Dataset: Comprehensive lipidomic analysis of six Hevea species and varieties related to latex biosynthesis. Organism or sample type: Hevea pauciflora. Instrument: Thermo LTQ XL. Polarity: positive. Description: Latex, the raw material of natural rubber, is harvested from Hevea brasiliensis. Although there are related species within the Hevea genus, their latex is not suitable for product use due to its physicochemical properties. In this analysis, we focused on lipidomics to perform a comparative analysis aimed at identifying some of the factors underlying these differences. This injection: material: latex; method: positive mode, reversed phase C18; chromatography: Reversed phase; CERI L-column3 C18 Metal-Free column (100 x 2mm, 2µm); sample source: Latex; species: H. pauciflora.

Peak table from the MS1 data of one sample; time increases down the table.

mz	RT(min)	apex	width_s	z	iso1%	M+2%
863.7	24.25	3.5e4	16	1	53	-
887.7	24.25	1.3e4	20	-	-	-
1258.6	24.25	9.2e3	304	-	-	-
851.7	24.25	7.8e3	24	-	-	-
1254.9	24.39	1.9e4	20	1	82	-
1259.9	24.39	1.5e4	20	1	86	-
1076.8	24.46	1.1e4	20	-	-	-
355.1	24.46	1.0e4	483	-	-	-
981.8	24.52	5.9e5	12	1	39	8
865.7	24.52	2.4e5	20	1	53	17
860.7	24.52	2.0e5	16	1	58	17
888.8	24.52	1.6e5	16	1	61	17
881.7	24.52	7.0e4	20	1	60	19
397.4	24.52	6.5e4	16	1	31	-
263.2	24.52	1.6e4	16	-	-	-
1200.9	24.52	1.6e4	20	1	78	-
429.3	24.52	1.5e4	20	-	-	-
840.7	24.52	1.4e4	16	-	-	-
1205.9	24.52	1.4e4	20	1	93	-
874.7	24.52	8.0e3	28	-	-	-
401.1	24.52	7.9e3	40	-	-	-
952.7	24.59	3.9e5	16	1	62	19
937.7	24.59	3.6e5	20	1	24	3
957.7	24.59	2.8e5	20	1	66	21
973.7	24.59	2.3e5	20	1	58	22
291.2	24.59	4.6e4	16	-	-	-
627.5	24.59	4.2e4	16	1	33	-
967.7	24.59	2.3e4	16	-	-	-
655.5	24.59	1.7e4	16	-	-	-
371.1	24.59	1.0e4	69	-	-	-
935.7	24.65	8.1e5	12	-	-	-
413.3	24.65	5.1e4	24	-	-	-
1226.9	24.65	3.5e4	20	1	72	-
1231.9	24.65	3.3e4	20	1	69	-
453.3	24.65	1.8e4	28	-	-	-
704.6	24.65	8.5e3	28	-	-	-
718.6	24.72	1.8e5	16	1	52	13
690.6	24.72	1.3e5	16	1	54	12
673.6	24.72	6.5e4	16	1	58	-
695.5	24.72	4.0e4	16	1	42	-
205.2	24.72	9.3e3	24	-	-	-
961.7	24.85	2.8e4	33	1	68	-
881.7	24.85	1.2e4	20	-	-	-
884.3	24.85	9.4e3	93	-	-	-
949.7	24.92	1.1e5	20	1	65	-
971.7	24.92	2.4e4	25	-	-	-
704.6	24.99	2.2e4	25	1	47	-
807.2	24.99	1.8e4	252	1	63	-
1130.3	24.99	1.7e4	12	-	-	-
1030.8	24.99	8.5e3	16	-	-	-
907.7	25.06	6.9e4	20	1	69	24
886.8	25.06	4.4e4	16	1	66	-
914.8	25.06	3.9e4	16	1	60	-
732.6	25.06	3.4e4	16	-	-	-
715.2	25.06	1.6e4	101	-	-	-
809.7	25.06	1.5e4	16	-	-	-
929.7	25.06	1.3e4	16	-	-	-
687.6	25.06	1.2e4	16	-	-	-
1003.3	25.13	1.3e4	33	1	65	-
980.7	25.20	2.9e5	22	1	71	-
933.7	25.20	2.5e5	15	1	67	-
978.8	25.20	1.6e5	12	1	70	-
951.8	25.26	4.9e4	37	-	-	-
964.7	25.32	3.3e7	10	1	15	9
980.8	25.32	1.6e7	10	1	1	23
963.9	25.32	4.5e5	14	1	17	-
963.8	25.32	3.3e5	14	1	24	-
1036.8	25.32	1.3e5	21	1	70	-
1070.7	25.32	9.9e4	14	1	75	-
1008.7	25.32	8.7e4	18	-	-	-
963.7	25.37	5.0e7	14	1	0	10
1008.8	25.37	1.0e7	17	1	68	25
985.7	25.37	3.3e6	21	1	66	24
1001.7	25.37	1.7e6	21	1	63	26
291.2	25.37	1.7e6	14	1	21	-
655.5	25.37	1.6e6	14	1	39	11
994.8	25.37	4.0e5	25	1	82	25
964.6	25.37	2.7e5	14	-	-	-
964.6	25.37	2.5e5	14	-	-	-
964.0	25.37	2.2e5	10	1	34	-
963.5	25.37	1.9e5	17	1	89	-
964.5	25.37	1.8e5	18	-	-	-
963.5	25.37	1.7e5	14	1	90	-
964.5	25.37	1.7e5	14	-	-	-
963.5	25.37	1.7e5	18	1	93	-
964.4	25.37	1.6e5	14	-	-	-
964.3	25.37	1.6e5	14	1	48	-
964.5	25.37	1.6e5	14	-	-	-
1129.9	25.37	1.5e5	17	-	-	-
964.4	25.37	1.5e5	18	-	-	-
240.9	25.37	1.4e5	18	-	-	-
980.8	25.37	1.4e5	14	1	51	-
963.4	25.37	1.3e5	18	-	-	-
980.9	25.37	1.2e5	14	1	57	-
963.4	25.37	1.2e5	17	-	-	-
1007.8	25.37	1.2e5	21	1	65	-
965.0	25.37	1.1e5	14	-	-	-
241.2	25.37	1.0e5	14	-	-	-
964.9	25.37	1.0e5	17	-	-	-
1106.7	25.37	9.9e4	21	-	-	-
